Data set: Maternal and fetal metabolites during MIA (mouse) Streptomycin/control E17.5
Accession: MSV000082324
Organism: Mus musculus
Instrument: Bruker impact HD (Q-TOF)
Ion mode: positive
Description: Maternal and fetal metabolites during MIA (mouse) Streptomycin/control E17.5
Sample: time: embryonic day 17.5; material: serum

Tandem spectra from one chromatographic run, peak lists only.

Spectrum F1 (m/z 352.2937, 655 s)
strong (>30%): 184.074 264.268 343.287
medium (5-30%): 80.950 86.090 117.977 125.001 185.080 186.066 207.097 235.098 239.239 256.252 265.258 283.840 285.122 313.833 326.997 327.838 333.292 343.788 350.161

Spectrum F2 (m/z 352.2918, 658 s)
strong (>30%): 184.074 264.270
medium (5-30%): 97.101 124.998 178.132 185.076 208.048 213.051 220.845 221.229 228.972 240.961 256.263 265.278 297.690 305.246 333.081 343.281
weak (<5%): 86.096

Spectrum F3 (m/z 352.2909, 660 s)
strong (>30%): 184.074 264.266 343.287
medium (5-30%): 95.088 125.003 152.153 162.916 175.128 185.078 186.076 222.150 274.096 288.222 288.763 289.249 290.048 290.849 312.733 322.907 331.298 350.102 350.195

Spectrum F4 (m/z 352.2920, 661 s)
strong (>30%): 184.073 264.273 343.289
medium (5-30%): 93.031 103.076 125.003 140.065 176.010 183.856 185.085 195.066 215.115 223.161 264.184 265.274 266.282 290.894 308.247 340.760 343.144 343.732 344.796

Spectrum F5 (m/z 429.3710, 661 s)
strong (>30%): 165.091 427.308 429.370
medium (5-30%): 85.062 95.084 106.073 132.984 149.058 149.097 172.126 175.108 177.090 180.880 181.016 181.047 190.894 197.019 206.127 296.959 338.341 407.686 419.299

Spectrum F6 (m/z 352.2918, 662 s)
strong (>30%): 184.073 343.289
medium (5-30%): 90.979 115.965 117.986 125.000 183.982 190.900 209.212 226.952 230.017 234.090 239.245 250.110 264.240 264.275 265.272 311.179 334.321 335.291 343.792 347.928

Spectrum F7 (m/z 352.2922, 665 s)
strong (>30%): 184.075 264.270
medium (5-30%): 82.065 86.094 87.101 95.085 103.080 124.998 149.059 183.039 185.078 216.915 256.258 261.030 265.209 265.264 287.196 310.330 312.780 338.700 343.285 343.785

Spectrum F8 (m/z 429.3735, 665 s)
strong (>30%): 427.307
medium (5-30%): 95.087 109.104 165.089 170.958 179.104 180.920 184.076 187.110 191.097 191.120 203.022 205.055 205.123 247.177 251.906 293.961 317.256 383.029 386.800 427.130 427.205

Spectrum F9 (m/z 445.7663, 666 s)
strong (>30%): 86.096 140.984 163.017 184.073 275.066 382.177 399.228
medium (5-30%): 117.955 174.990 181.033 182.022 186.998 188.993 196.986 215.012 228.024 233.076 358.692 385.838 386.174 393.224 443.330

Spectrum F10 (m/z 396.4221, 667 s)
strong (>30%): 396.420
medium (5-30%): 80.949 157.013 157.113 158.981 160.967 162.907 184.072 190.896 214.208 223.212 261.896 264.273 314.773 329.177 331.172 333.821 350.310 351.834 355.841 394.232 394.395

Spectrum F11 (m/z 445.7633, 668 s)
strong (>30%): 90.980 124.999 131.002 140.985 155.001 166.999 181.023 184.986 201.001 212.998 213.029 215.032 255.078 277.917 341.196 385.167 387.173 399.228 429.346 443.254 443.303 443.338

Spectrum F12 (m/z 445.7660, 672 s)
strong (>30%): 80.948 142.981 184.076 184.890 200.996 205.016 217.017 399.237 443.335
medium (5-30%): 171.101 178.993 222.018 239.056 247.081 259.078 267.275 283.142 288.957 290.085 312.294 385.158 443.449

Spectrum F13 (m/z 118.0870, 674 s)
strong (>30%): 118.087
weak (<5%): 104.939

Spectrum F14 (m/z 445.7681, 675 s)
strong (>30%): 95.090 156.999 181.026 183.076 184.077 189.004 211.033 225.026 229.057 238.087 246.089 255.972 383.173 391.732 399.234 436.300 443.306 443.334
medium (5-30%): 175.109 195.015 294.338 339.206

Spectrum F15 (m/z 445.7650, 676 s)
strong (>30%): 184.076 213.026 443.311
medium (5-30%): 133.084 140.966 184.895 203.022 213.110 231.071 235.027 237.042 245.844 249.068 277.054 279.072 280.987 284.088 307.298 314.758 336.176 385.283 422.895

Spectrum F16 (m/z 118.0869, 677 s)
strong (>30%): 118.087
medium (5-30%): 104.020

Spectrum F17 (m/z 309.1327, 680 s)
strong (>30%): 309.133
medium (5-30%): 121.056 131.001 151.076 251.832 261.926 264.892 270.279 275.824 307.158

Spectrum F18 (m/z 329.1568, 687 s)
strong (>30%): 329.157
medium (5-30%): 117.093 118.967 174.961 184.887 187.117 211.039 216.051 231.865 235.896 244.244 245.879 248.871 261.979 263.894 279.907 280.905 281.902 283.903 286.892 304.689 327.117

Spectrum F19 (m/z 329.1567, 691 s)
strong (>30%): 263.889 329.161
medium (5-30%): 107.958 143.080 152.985 162.134 172.088 230.893 233.900 235.892 240.880 247.881 252.908 261.892 263.118 264.882 265.888 270.993 281.904 283.899 284.815 327.282

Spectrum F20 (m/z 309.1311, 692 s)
strong (>30%): 309.134
medium (5-30%): 80.942 82.947 85.028 123.116 138.904 150.931 165.156 184.053 187.142 207.155 281.852 307.190

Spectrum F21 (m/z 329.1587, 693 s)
strong (>30%): 329.159
medium (5-30%): 80.947 111.080 127.100 191.048 198.150 235.898 238.843 240.879 245.878 257.885 257.910 258.887 262.896 280.846 280.908 282.837 283.176 284.286 288.958 293.177 308.901

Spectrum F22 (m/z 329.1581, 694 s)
strong (>30%): 329.159
medium (5-30%): 82.944 96.091 99.045 162.907 189.976 216.922 234.897 235.897 240.870 246.875 248.899 258.888 263.891 269.038 280.918 282.906 286.309 286.882 327.275 327.305 327.386

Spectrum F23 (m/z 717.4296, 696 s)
strong (>30%): 497.278 575.505 576.514 717.427
medium (5-30%): 109.105 193.156 363.171 441.216 498.286 577.510
weak (<5%): 263.246 282.280 333.372 338.710 472.705 546.650 701.814

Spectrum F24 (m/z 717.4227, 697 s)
strong (>30%): 497.279 575.501 576.507 717.423
medium (5-30%): 263.243 306.282 441.214 442.216 497.220 498.282 577.502 578.537 715.556
weak (<5%): 193.170 298.319 304.250 337.265 337.891 496.843 574.127

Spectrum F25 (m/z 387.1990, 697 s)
strong (>30%): 385.256 387.199
medium (5-30%): 80.946 82.941 115.965 146.960 251.921 271.978 296.151 305.919 322.317 328.816 329.021 329.822 334.830 339.340 342.782 343.769 354.095 357.784 362.834 368.704

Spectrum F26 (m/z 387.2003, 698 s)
strong (>30%): 385.256 387.199
medium (5-30%): 80.947 82.945 152.948 153.026 162.907 175.146 188.910 190.904 216.925 245.035 262.961 284.824 312.749 328.815 339.345 341.201 342.193 378.329 385.374
weak (<5%): 348.823

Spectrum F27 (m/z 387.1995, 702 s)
strong (>30%): 385.252 387.198
medium (5-30%): 80.948 137.986 168.085 185.890 189.163 190.911 199.013 199.042 236.848 243.108 260.937 269.972 283.153 328.806 333.836 342.193 342.761 371.187 385.185 385.288

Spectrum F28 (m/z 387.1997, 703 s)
strong (>30%): 385.257 387.199
medium (5-30%): 80.950 81.069 99.046 165.088 184.887 233.990 259.010 269.844 270.839 275.031 323.869 339.346 341.194 342.774 361.831 363.826
weak (<5%): 265.898 283.163 328.752 343.773

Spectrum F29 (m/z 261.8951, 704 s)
strong (>30%): 80.946 119.969 136.845 192.874 201.079 202.872 202.988 206.114 228.890 254.903 258.886 260.155 260.212 261.894

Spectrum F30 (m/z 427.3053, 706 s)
strong (>30%): 427.306
medium (5-30%): 90.979 127.004 176.993 190.886 199.976 200.858 214.217 242.248 246.911 256.254 256.821 261.077 268.785 303.238 305.933 306.112 312.830 338.817 379.824 380.807 425.284

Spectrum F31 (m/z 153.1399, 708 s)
strong (>30%): 153.139
medium (5-30%): 111.083 135.927
weak (<5%): 125.081

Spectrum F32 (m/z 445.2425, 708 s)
strong (>30%): 445.237
medium (5-30%): 82.945 107.966 142.984 157.014 158.965 167.035 184.889 239.040 242.845 253.020 260.957 267.149 280.922 283.166 293.000 297.871 308.128 338.360 342.787 443.339
weak (<5%): 150.960

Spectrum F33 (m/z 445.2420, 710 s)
strong (>30%): 445.243
medium (5-30%): 80.947 107.959 158.989 162.909 167.047 184.076 191.052 199.015 220.013 243.016 259.052 277.110 279.832 284.810 340.065 397.871 399.233 426.981 443.274 443.302 443.337

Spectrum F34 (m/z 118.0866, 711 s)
strong (>30%): 118.086
medium (5-30%): 94.944

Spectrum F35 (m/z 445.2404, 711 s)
strong (>30%): 443.301 443.337 445.240
medium (5-30%): 80.937 90.978 107.964 112.077 135.000 135.967 140.900 143.992 148.913 148.933 153.992 185.084 205.022 212.086 244.849 344.181 385.714 386.255 399.247

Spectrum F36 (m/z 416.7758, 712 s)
strong (>30%): 80.947
medium (5-30%): 82.945 153.935 156.105 167.016 184.896 186.883 190.904 204.946 224.051 243.040 248.083 263.902 268.825 285.143 302.812 376.707 383.074 414.254 414.771 415.180 415.228

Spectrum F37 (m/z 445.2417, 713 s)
strong (>30%): 445.243
medium (5-30%): 80.947 89.065 123.085 137.053 166.995 184.073 185.016 198.883 205.098 237.122 277.038 296.834 304.992 342.766 346.780 353.226 380.831 401.994 429.201 443.216 443.326

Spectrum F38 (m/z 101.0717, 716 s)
strong (>30%): 101.070
medium (5-30%): 98.008

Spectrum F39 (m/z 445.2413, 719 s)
strong (>30%): 443.331 445.241
medium (5-30%): 107.967 117.960 135.011 144.052 164.992 180.925 184.075 185.882 191.000 210.897 216.922 218.852 245.071 259.016 265.178 371.728 399.241 443.252
weak (<5%): 307.201 382.967

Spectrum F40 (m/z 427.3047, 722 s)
strong (>30%): 425.454 427.304
medium (5-30%): 90.978 112.034 144.997 177.171 179.978 184.071 184.892 199.000 208.908 215.225 228.246 242.850 243.247 284.300 284.819 302.818 404.787 424.449 425.288 425.417

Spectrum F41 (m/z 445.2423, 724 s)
strong (>30%): 445.247
medium (5-30%): 80.946 90.976 215.018 231.063 238.082 242.849 250.045 264.054 276.805 325.140 329.123 342.774 343.778 357.183 399.235 431.292 443.071 443.265 443.303 443.341 443.399

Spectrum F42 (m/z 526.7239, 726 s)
strong (>30%): 190.905 524.324 524.826
medium (5-30%): 131.982 132.988 133.973 188.012 191.903 192.900 208.909 213.114 240.267 262.898 274.980 284.296 299.055 314.818 358.870 460.773 465.248 524.370 524.866

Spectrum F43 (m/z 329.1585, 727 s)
strong (>30%): 329.157
medium (5-30%): 80.950 83.082 90.925 117.956 158.964 162.916 194.879 214.876 226.111 235.896 240.875 245.880 251.917 253.905 264.902 265.892 271.115 283.289 284.813 313.138 323.101

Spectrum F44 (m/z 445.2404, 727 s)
strong (>30%): 445.239
medium (5-30%): 80.948 82.946 158.964 169.995 184.887 206.890 216.924 295.186 319.194 341.128 352.835 385.164 399.236 438.773 440.135 441.758 442.177 443.306 443.336
weak (<5%): 327.663 344.771

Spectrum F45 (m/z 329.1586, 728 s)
strong (>30%): 263.889 329.159
medium (5-30%): 158.968 192.082 227.018 232.865 240.876 246.856 246.881 248.902 249.873 252.911 277.020 282.899 283.151 283.287 283.923 284.801 287.314 304.688 314.186 327.243

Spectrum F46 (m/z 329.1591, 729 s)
strong (>30%): 263.887 281.909 329.157
medium (5-30%): 80.946 119.971 132.972 132.997 153.087 162.904 207.130 208.909 235.900 264.893 280.888 283.159 283.901 284.809 285.906 288.898 304.683 304.897 327.213

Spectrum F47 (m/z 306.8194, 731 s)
strong (>30%): 80.950
medium (5-30%): 82.945 90.977 136.064 138.904 140.910 140.960 176.106 182.891 190.899 227.860 244.983 248.058 249.050 253.888 254.868 255.928 263.835 304.977 305.147 305.254 305.306

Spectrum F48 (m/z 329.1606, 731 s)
strong (>30%): 90.977 116.976 131.001 153.004 174.988 184.888 215.138 230.895 233.899 239.882 240.878 247.882 260.876 267.895 282.282 284.810 286.926 287.010 297.183 307.049 311.318 325.052

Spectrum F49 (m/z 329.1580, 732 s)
strong (>30%): 329.157
medium (5-30%): 90.978 119.015 158.962 167.039 168.980 180.918 195.868 204.866 213.110 216.919 235.898 244.887 258.879 260.848 265.888 269.001 280.902 281.905 284.822 318.241 327.251

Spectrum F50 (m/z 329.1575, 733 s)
strong (>30%): 329.159
medium (5-30%): 90.972 117.961 132.988 169.197 186.993 190.912 192.855 208.075 228.186 230.890 235.899 240.871 252.906 258.887 263.899 271.087 280.909 281.910 284.134 327.175 327.208

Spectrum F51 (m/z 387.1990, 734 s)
strong (>30%): 385.254 387.198
medium (5-30%): 80.949 190.882 196.891 218.920 229.930 298.823 331.244 335.977 341.196 385.298
weak (<5%): 117.981 214.992 218.850 282.275 282.816 339.354 342.779 352.782 353.173 385.214

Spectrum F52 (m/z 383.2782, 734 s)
strong (>30%): 383.279
medium (5-30%): 80.950 182.866 183.132 214.019 302.123 354.780 381.264
weak (<5%): 93.074 111.112 198.910 216.925 249.152 298.853 317.982 338.329 339.347 381.234 381.333

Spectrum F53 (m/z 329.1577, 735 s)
strong (>30%): 329.156
medium (5-30%): 80.948 82.948 90.978 116.971 121.014 136.981 203.030 225.112 235.898 237.901 255.966 263.889 265.888 281.906 286.999 290.832 301.143 302.826 304.919 327.168 327.382

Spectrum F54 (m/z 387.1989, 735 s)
strong (>30%): 385.257 387.202
medium (5-30%): 80.949 90.979 94.007 180.867 184.897 216.899 216.916 226.964 239.107 282.817 299.053 307.018 322.975 327.014 341.151 341.205 342.769 383.684 385.044 385.306

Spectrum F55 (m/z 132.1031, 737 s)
strong (>30%): 86.095 90.055 109.019 110.019 110.934 115.966 121.964 132.104
medium (5-30%): 100.015 107.012 116.969 120.026

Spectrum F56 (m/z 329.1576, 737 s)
strong (>30%): 329.154
medium (5-30%): 108.989 135.971 162.906 170.062 180.901 201.066 213.871 241.870 245.881 246.818 248.880 263.854 263.877 265.889 280.912 286.908 293.936 305.917 327.157 327.251 327.312

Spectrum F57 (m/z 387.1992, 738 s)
strong (>30%): 385.259 387.203
medium (5-30%): 80.948 82.947 90.980 177.054 190.896 216.923 220.962 242.946 245.116 295.183 304.922 318.926 320.975 329.213 341.100 341.199 342.709 342.784 352.768 385.162

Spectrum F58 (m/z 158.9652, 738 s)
strong (>30%): 90.976
medium (5-30%): 117.970

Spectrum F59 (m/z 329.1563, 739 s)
strong (>30%): 329.155
medium (5-30%): 80.948 90.977 118.963 124.110 158.957 172.992 217.908 239.082 242.947 258.886 262.906 264.890 270.273 279.908 281.908 285.909 286.320 286.916 296.240 312.172 327.141

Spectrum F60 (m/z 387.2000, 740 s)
strong (>30%): 385.257 387.197
medium (5-30%): 80.948 247.076 269.897 285.809 329.161 341.190 352.290 385.296
weak (<5%): 81.957 165.088 200.967 212.043 216.914 235.895 278.951 295.180 301.799 309.974 339.342 348.926

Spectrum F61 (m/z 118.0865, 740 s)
strong (>30%): 118.087
medium (5-30%): 94.945

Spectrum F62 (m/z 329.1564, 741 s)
strong (>30%): 329.157
medium (5-30%): 80.951 87.046 90.976 97.031 98.983 113.029 117.956 135.008 190.901 217.884 225.109 234.908 252.911 263.899 283.150 283.896 286.293 286.910 300.836 310.173 326.980

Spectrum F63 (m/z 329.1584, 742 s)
strong (>30%): 329.159
medium (5-30%): 158.948 162.911 184.988 195.202 222.869 229.013 230.212 237.010 246.851 248.886 263.888 264.887 281.906 283.159 285.808 289.211 304.920 309.150 309.379 327.249 327.388
